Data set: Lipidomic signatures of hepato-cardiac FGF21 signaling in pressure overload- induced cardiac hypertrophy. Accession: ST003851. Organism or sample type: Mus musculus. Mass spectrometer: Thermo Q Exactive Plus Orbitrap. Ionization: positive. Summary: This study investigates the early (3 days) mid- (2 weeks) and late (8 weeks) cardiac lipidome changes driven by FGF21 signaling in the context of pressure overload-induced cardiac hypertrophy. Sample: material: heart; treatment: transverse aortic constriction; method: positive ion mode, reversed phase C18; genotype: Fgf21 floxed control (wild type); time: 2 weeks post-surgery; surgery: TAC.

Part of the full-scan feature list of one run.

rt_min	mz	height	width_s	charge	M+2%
9.76	531.8998	1.2e5	11	-	-
9.76	789.5451	1.1e5	9	-	-
9.76	267.1585	1.0e5	6	-	-
9.76	358.3673	7.6e4	49	-	-
9.76	151.0751	7.5e4	11	-	-
9.76	638.6084	7.4e4	8	-	-
9.78	537.5350	6.6e5	25	1	-
9.78	776.6173	3.5e5	10	-	-
9.78	855.6385	3.0e5	11	-	-
9.78	869.6527	2.1e5	17	1	-
9.78	628.5051	2.1e5	10	-	-
9.78	827.6268	1.2e5	13	-	-
9.78	329.0045	9.3e4	60	-	-
9.78	682.4886	9.3e4	4	-	-
9.78	201.7731	8.6e4	5	-	-
9.78	272.1851	7.1e4	146	-	-
9.78	334.1854	6.9e4	42	-	-
9.78	172.1523	6.9e4	59	-	-
9.79	855.6573	1.7e6	12	1	17
9.79	869.6730	1.3e6	12	1	18
9.79	784.5840	5.7e5	16	-	-
9.79	906.6694	4.6e5	18	1	-
9.79	790.5738	4.5e5	15	-	-
9.79	192.2626	2.1e5	8	-	-
9.79	703.5750	1.6e5	19	-	-
9.79	804.5881	1.3e5	8	-	-
9.79	737.5474	1.1e5	30	-	-
9.79	242.2586	9.3e4	145	-	-
9.79	227.1275	9.2e4	230	-	-
9.79	192.2602	9.1e4	8	-	-
9.79	158.0962	8.7e4	19	-	-
9.79	715.5487	8.4e4	11	-	-
9.79	274.1644	7.8e4	152	-	-
9.81	874.6320	4.7e5	11	1	-
9.81	793.5901	2.5e5	22	-	-
9.81	806.5093	1.7e5	15	1	-
9.81	826.6052	1.7e5	8	-	-
9.81	352.3048	6.8e4	17	-	-
9.83	1486.1202	3.5e5	7	1	37
9.83	771.6199	2.9e5	8	-	-
9.83	758.6062	2.9e5	17	1	-
9.83	813.5802	1.8e5	8	-	-
9.83	1283.8178	1.1e5	7	1	-
9.83	816.5889	8.4e4	8	-	-
9.83	765.5281	7.0e4	9	-	-
9.83	304.1749	6.7e4	20	-	-
9.84	790.5345	1.6e6	22	-	-
9.84	777.6454	4.1e5	12	1	-
9.84	791.5778	3.1e5	15	-	-
9.84	812.5761	1.9e5	4	-	-
9.84	300.1439	1.1e5	33	-	-
9.84	825.4709	7.5e4	10	-	-
9.84	325.2004	7.4e4	8	-	-
9.84	372.2739	7.0e4	34	-	-
9.86	668.6192	1.2e5	14	-	-
9.86	893.6568	1.2e5	19	-	-
9.86	392.2871	7.3e4	11	-	-
9.88	653.5508	2.7e5	11	1	-
9.88	540.5348	2.3e5	9	1	-
9.88	895.6913	9.5e4	9	-	-
9.88	568.0629	8.2e4	16	-	-
9.88	908.6746	8.1e4	8	-	-
9.90	881.6728	1.8e5	11	1	-
9.90	434.2745	7.3e4	18	-	-
9.93	337.2732	2.1e5	11	-	-
9.93	846.6593	8.6e4	13	-	-
9.93	599.5038	8.6e4	8	-	-
9.96	816.5518	6.3e5	11	1	11
9.96	870.5982	3.5e5	15	1	-
9.96	617.5140	2.8e5	11	1	-
9.96	892.6534	2.2e5	26	-	-
9.96	767.6043	1.8e5	13	-	-
9.96	195.1225	1.6e5	12	-	-
9.96	608.5249	1.4e5	10	-	-
9.96	806.6365	1.2e5	14	1	-
9.96	824.5586	1.1e5	14	1	-
9.96	639.6593	1.0e5	72	-	-
9.96	596.6090	9.8e4	25	-	-
9.96	344.2424	7.2e4	36	-	-
9.98	639.4961	5.1e5	8	1	-
9.98	662.5722	4.5e5	9	1	-
9.98	856.5816	2.4e5	14	-	-
9.98	655.4699	1.9e5	8	1	-
9.98	676.5877	1.7e5	8	1	-
9.98	358.2583	7.0e4	24	-	-
9.99	740.5578	1.5e5	12	1	-
9.99	812.5195	1.1e5	14	1	-
9.99	406.2794	9.3e4	22	-	-
9.99	226.1587	7.1e4	13	-	-
9.99	420.2586	7.0e4	21	-	-
9.99	316.2113	6.9e4	15	-	-
9.99	430.3888	6.9e4	22	-	-
10.01	624.6402	3.6e5	51	-	-
10.01	828.5511	1.5e5	13	1	-
10.02	171.1490	5.8e5	27	-	-
10.02	812.6588	1.6e5	11	1	-
10.02	1432.0067	9.3e4	11	-	-
10.02	369.4279	8.9e4	24	-	-
10.04	842.6037	4.9e5	9	1	11
10.04	772.5866	4.7e5	14	1	-
10.04	857.5855	1.5e5	12	-	-
10.04	478.0073	1.4e5	11	3	-
10.04	814.5362	1.2e5	14	-	-
10.04	582.5931	1.2e5	46	1	-
10.04	416.3729	7.6e4	41	-	-
10.05	169.1698	1.4e6	239	-	-
10.05	212.2119	2.4e5	310	-	-
10.05	210.1962	2.3e5	110	-	-
10.05	184.1807	2.0e5	290	-	-
10.05	173.2011	1.6e5	225	-	-
10.05	728.5607	8.4e4	17	-	-
10.05	420.2951	7.3e4	16	-	-
10.07	171.1853	1.1e6	28	-	-
10.07	716.5083	2.9e5	11	2	-
10.07	884.6133	2.6e5	10	1	-
10.07	804.5911	1.9e5	20	-	-
10.07	832.6552	1.6e5	31	-	-
10.08	717.5119	1.3e5	14	-	-
10.08	390.2481	1.0e5	17	-	-
10.10	863.6155	5.8e5	14	1	-
10.10	846.6364	5.3e5	19	1	-
10.10	766.5732	3.3e5	9	1	-
10.10	802.6440	1.9e5	12	1	-
10.10	920.6849	1.8e5	10	1	-
10.10	195.1224	1.7e5	18	-	-
10.10	788.5179	7.9e4	7	-	-
10.11	766.5366	9.6e5	10	1	-
10.11	858.5971	7.1e5	10	1	13
10.11	858.5775	1.0e5	19	1	-
10.11	808.8936	1.0e5	7	-	-
10.11	372.2222	9.1e4	149	-	-
10.14	874.5712	1.2e5	25	1	-
10.14	606.4201	9.9e4	11	2	-
10.17	862.6123	1.1e6	12	-	-
10.17	714.5436	5.9e5	12	1	-
10.17	782.5105	9.0e4	7	-	-
10.17	416.3001	8.0e4	38	-	-
10.17	485.5378	7.5e4	8	-	-
10.19	1488.0975	1.6e6	10	1	41
10.19	790.6091	1.1e6	18	1	16
10.19	894.6688	8.5e5	22	1	14
10.19	845.6727	2.8e5	12	1	-
10.19	628.7824	1.2e5	15	-	-
10.19	889.6507	1.0e5	13	-	-
10.19	170.0962	9.7e4	121	-	-
10.23	184.0731	1.8e6	10	-	-
10.23	167.1541	1.7e6	344	-	-
10.23	603.5345	1.1e6	11	1	9
10.23	797.6519	8.6e5	14	1	18
10.23	831.6595	2.7e5	15	-	-
10.23	880.6530	2.5e5	10	1	-
10.23	758.5309	1.7e5	12	-	-
10.23	894.6462	1.3e5	19	-	-
10.23	606.6709	1.3e5	14	-	-
10.23	432.2798	1.1e5	154	-	-
10.23	302.1956	9.3e4	128	-	-
10.23	227.2114	8.8e4	218	-	-
10.23	336.2010	7.0e4	22	-	-
10.25	603.5064	1.5e5	13	-	-
10.25	165.0909	8.6e4	84	-	-
10.28	526.2924	9.1e5	11	1	-
10.28	508.2817	8.7e5	11	1	-
10.28	392.2919	3.2e5	11	-	-
10.28	800.5469	2.5e5	24	-	-
10.28	758.5444	2.2e5	12	-	-
10.28	891.6941	9.7e4	12	-	-
10.28	857.6565	9.3e4	13	-	-
10.28	775.8413	7.8e4	7	-	-
10.30	184.0731	1.4e6	8	1	-
10.30	635.5397	1.4e6	12	1	12
10.30	766.5779	2.0e5	16	-	-
10.30	888.6466	1.5e5	15	-	-
10.30	877.6570	1.5e5	12	1	-
10.30	986.6722	1.3e5	18	2	-
10.30	849.6471	1.3e5	10	-	-
10.30	194.2610	7.6e4	7	-	-
10.31	863.6619	1.7e6	12	1	17
10.31	877.6784	1.1e6	12	1	15
10.31	870.6685	6.0e5	21	-	-
10.31	823.6405	3.1e5	19	1	-
10.31	829.6783	3.0e5	11	1	-
10.31	385.2728	2.8e5	11	1	-
10.31	1496.1402	2.1e5	12	1	35
10.31	493.3380	1.7e5	9	2	-
10.31	194.2635	1.7e5	8	-	-
10.31	726.5438	1.6e5	15	1	-
10.31	833.6583	1.1e5	18	-	-
10.31	777.2609	1.1e5	9	-	-
10.31	297.2418	1.1e5	9	-	-
10.31	198.5689	8.5e4	7	-	-
10.31	267.1586	8.3e4	92	-	-
10.31	580.4933	8.1e4	7	-	-
10.31	732.5549	7.5e4	20	-	-
10.31	765.5269	6.9e4	14	-	-
10.33	224.1278	1.6e6	197	-	-
10.33	552.5346	1.1e6	9	1	8
10.33	534.5241	6.8e5	10	1	-
10.33	150.1276	2.3e5	250	-	-
10.33	814.5140	2.0e5	17	1	-
10.33	639.6401	1.1e5	8	-	-
10.33	493.5891	1.1e5	12	-	-
10.33	872.6740	9.8e4	16	-	-
10.33	732.6101	7.0e4	16	-	-
10.35	596.5723	8.6e4	6	-	-
10.35	653.6553	6.9e4	6	-	-
10.36	657.4496	2.1e5	13	3	-
10.36	195.1224	1.5e5	8	-	-
10.36	759.5429	1.4e5	3	-	-
10.36	985.6699	1.3e5	15	2	-
10.36	772.5761	1.1e5	5	-	-
10.36	818.6372	9.0e4	42	-	-
10.36	334.1853	7.6e4	83	-	-
10.36	710.5722	7.5e4	11	-	-
10.36	251.1849	7.1e4	10	-	-
10.36	482.2661	7.1e4	12	-	-
10.38	798.5405	1.8e6	28	1	-
10.38	871.6713	3.1e5	20	-	-
10.38	502.3158	1.8e5	61	-	-
10.38	658.5111	7.2e4	28	-	-
10.39	852.6565	8.5e4	18	-	-
10.39	816.5891	8.5e4	34	-	-
10.40	770.6074	1.5e6	16	1	-
10.40	225.1312	2.6e5	205	-	-
10.40	625.6438	1.6e5	52	-	-
10.40	778.6427	1.0e5	14	1	-
10.40	434.3108	7.2e4	78	-	-
10.42	194.1174	5.0e5	215	-	-
10.42	540.5347	1.6e5	9	-	-
10.42	824.5566	1.4e5	8	1	-
10.42	665.5508	1.2e5	11	1	-
10.42	685.5605	1.0e5	10	-	-
10.42	868.6530	9.7e4	20	-	-
10.42	508.8970	9.5e4	4	-	-
10.42	957.6746	8.5e4	10	-	-
10.42	183.0780	6.7e4	51	-	-
10.43	503.3193	6.9e4	35	-	-
10.45	1087.7377	2.3e5	10	1	31
10.45	638.6557	2.2e5	48	-	-
10.45	907.6900	9.2e4	10	1	-
10.47	1145.7902	7.8e4	8	-	-
10.47	1109.7196	7.7e4	6	1	-
10.49	893.6746	1.3e5	13	-	-
10.49	584.5611	1.2e5	12	1	-
10.50	828.5511	6.6e5	11	1	7
10.50	195.1226	1.5e5	20	-	-
10.50	1237.8148	1.1e5	11	1	-
10.50	850.5333	7.5e4	12	-	-
10.52	742.5737	1.9e5	21	1	-
10.52	804.6601	1.9e5	23	1	-
10.52	833.5879	1.0e5	31	-	-
10.52	388.2114	7.4e4	163	-	-
10.54	882.6693	1.9e5	15	1	-
10.59	846.5980	3.6e5	15	1	-
10.59	313.2733	2.1e5	16	-	-
10.59	641.5146	8.9e4	10	-	-
10.59	685.5517	7.9e4	7	-	-
10.59	436.3418	7.2e4	68	-	-
10.60	686.5725	8.4e5	12	1	11
10.60	663.4964	7.9e5	8	1	9
10.60	768.5888	5.3e5	21	1	-
10.60	700.5880	2.9e5	10	1	-
10.60	679.4703	2.7e5	10	-	-
10.60	856.5822	1.8e5	27	-	-
10.60	742.6355	1.2e5	9	1	-
10.60	606.4209	7.5e4	13	-	-
10.63	820.5234	1.5e5	23	1	-
10.65	793.6194	1.4e5	16	-	-
10.65	473.2645	1.1e5	42	-	-
10.66	768.6354	1.8e5	13	1	-
10.66	706.5386	1.0e5	11	1	-
10.66	698.5101	6.7e4	9	-	-
10.68	676.5283	6.3e5	13	1	7
10.69	741.5558	2.9e5	9	1	25
10.69	371.2804	1.4e5	10	-	-
10.71	850.6319	1.1e6	21	1	-
10.71	660.5576	2.5e5	9	1	-
10.71	665.5129	8.1e4	8	-	-
10.71	872.6146	6.9e4	14	-	-
10.72	211.1934	1.1e5	23	-	-
10.72	857.5856	1.0e5	29	-	-
10.74	225.2089	1.3e5	25	-	-
10.77	754.5756	5.6e5	12	1	12
10.77	822.5389	1.0e5	10	1	-
10.79	800.5575	6.0e5	11	1	-
10.79	764.5601	8.1e4	13	-	-
10.79	828.5902	8.0e4	10	1	-
10.79	804.5525	7.0e4	16	-	-
10.81	578.5508	2.5e5	9	1	-
10.81	195.1225	1.4e5	6	-	-
10.81	560.5402	1.3e5	10	1	-
10.81	705.4859	1.1e5	14	1	50
10.81	781.6200	7.4e4	14	-	-
10.83	689.5119	2.8e5	13	1	-
10.83	865.6792	7.3e4	11	-	-
10.85	712.5877	3.7e5	14	1	13
10.85	180.1381	1.3e5	92	-	-
10.85	711.5673	9.7e4	14	1	-
10.86	684.5568	1.2e6	12	1	6
10.86	726.6032	1.6e5	14	1	-
10.86	376.2688	7.9e4	120	-	-
10.86	339.2888	7.8e4	21	-	-
10.89	838.5332	2.3e5	16	-	-
10.89	804.5911	1.6e5	14	1	-
10.89	747.6379	1.1e5	10	1	-
10.89	460.3265	7.0e4	110	-	-
10.90	793.5401	8.4e4	9	-	-
10.90	422.2744	8.3e4	103	-	-
10.90	478.3889	7.2e4	83	-	-
10.92	881.6740	3.9e5	12	1	17
10.92	408.2588	7.1e4	58	-	-
10.94	653.5523	3.1e5	19	1	-
10.94	895.6900	2.4e5	12	-	-
10.94	832.5263	1.8e5	13	1	-
10.94	784.5859	1.6e5	22	-	-
10.94	852.6203	1.1e5	12	1	-
10.94	839.5365	1.0e5	17	-	-
10.94	942.6581	9.0e4	12	1	-
10.94	851.4872	7.9e4	12	-	-
10.95	1496.1039	1.8e5	9	1	-
10.95	460.2686	1.6e5	74	-	-
10.95	306.1906	7.8e4	66	-	-
10.95	450.3057	6.8e4	76	-	-
10.98	732.5546	4.4e5	20	1	-
10.98	724.5254	3.2e5	15	1	-
10.98	366.2481	1.1e5	50	-	-
10.98	328.1962	8.8e4	193	-	-
10.98	830.6645	8.3e4	9	-	-
10.99	780.5909	1.6e5	6	1	-
10.99	334.2216	1.1e5	83	-	-
10.99	629.5504	7.3e4	11	-	-
10.99	356.2426	7.1e4	59	-	-
11.01	738.5861	2.0e5	11	1	-
11.01	460.2900	7.1e4	75	-	-
11.01	871.6905	6.9e4	7	-	-
11.03	820.5853	5.1e5	24	1	-
11.03	748.5655	1.3e5	14	1	-
11.03	827.6359	1.1e5	18	-	-
11.03	857.6747	1.1e5	11	-	-
11.03	814.5348	8.2e4	39	-	-
11.04	822.5974	2.6e5	13	1	-
11.04	195.1225	1.5e5	15	-	-
11.05	822.6371	1.2e6	20	1	13
11.05	858.6694	1.6e5	19	1	-
11.05	172.1887	1.4e5	288	-	-
11.05	432.2951	1.1e5	80	-	-
11.05	1454.0941	7.1e4	9	1	-
11.07	240.2431	2.2e5	221	-	-
11.07	434.2744	8.0e4	63	-	-
11.07	490.3372	6.7e4	45	-	-
11.09	652.5513	7.0e5	9	-	-
11.09	840.6666	1.2e5	10	-	-
11.09	320.2062	1.1e5	82	-	-
11.09	809.4774	7.6e4	9	-	-
11.11	853.6788	2.1e5	12	1	-
11.11	796.5240	2.1e5	10	1	-
11.11	502.2927	1.2e5	13	-	-
11.11	790.5143	9.8e4	10	1	-
11.13	774.5406	1.8e6	10	1	-
11.13	171.1854	1.1e6	268	-	-
11.13	835.5880	1.5e5	24	-	-
11.13	484.2819	1.2e5	10	-	-
11.13	876.5866	7.2e4	13	-	-
11.15	184.0731	6.7e5	4	-	-
11.15	860.6137	5.3e5	11	1	-
11.15	611.5397	1.5e5	14	1	-
11.16	178.1589	1.6e5	204	-	-
11.20	896.6847	5.4e5	15	1	23
11.20	871.6712	7.0e4	14	-	-
11.20	886.6207	6.8e4	14	-	-
11.21	784.6280	9.7e4	19	-	-
11.21	723.1773	7.7e4	12	-	-
11.21	848.6501	7.5e4	26	-	-
11.22	798.5957	2.1e5	18	-	-
11.22	896.6624	7.2e4	12	-	-
11.24	888.6466	7.8e5	13	1	18
11.24	684.2032	6.5e5	9	1	38
11.24	884.6130	3.3e5	18	1	-
11.24	195.1225	1.7e5	13	-	-
11.24	805.6291	1.2e5	22	-	-
11.24	805.5528	8.0e4	11	-	-
11.25	184.0732	1.4e6	15	1	-
11.25	863.6166	8.9e5	12	1	-
11.25	920.6841	4.8e5	14	1	18
11.25	801.5593	2.8e5	25	-	-
11.25	865.6781	1.2e5	13	1	-
11.25	906.6670	1.1e5	9	-	-
11.25	788.0958	8.1e4	14	1	-
11.27	817.6910	2.5e5	12	1	-
11.27	741.6282	9.5e4	10	-	-
11.27	782.1217	8.4e4	12	-	-
11.27	879.6927	7.9e4	10	1	-
11.28	804.5522	1.4e5	17	-	-
11.28	542.6334	7.1e4	11	-	-
11.28	808.6385	7.0e4	19	-	-
11.30	797.5923	3.9e5	25	-	-
11.30	804.6262	2.6e5	21	-	-
11.30	486.4067	1.1e5	8	-	-
11.31	723.5106	1.3e5	14	-	-
11.31	705.5634	1.3e5	17	-	-
11.32	800.5558	5.5e5	25	-	-
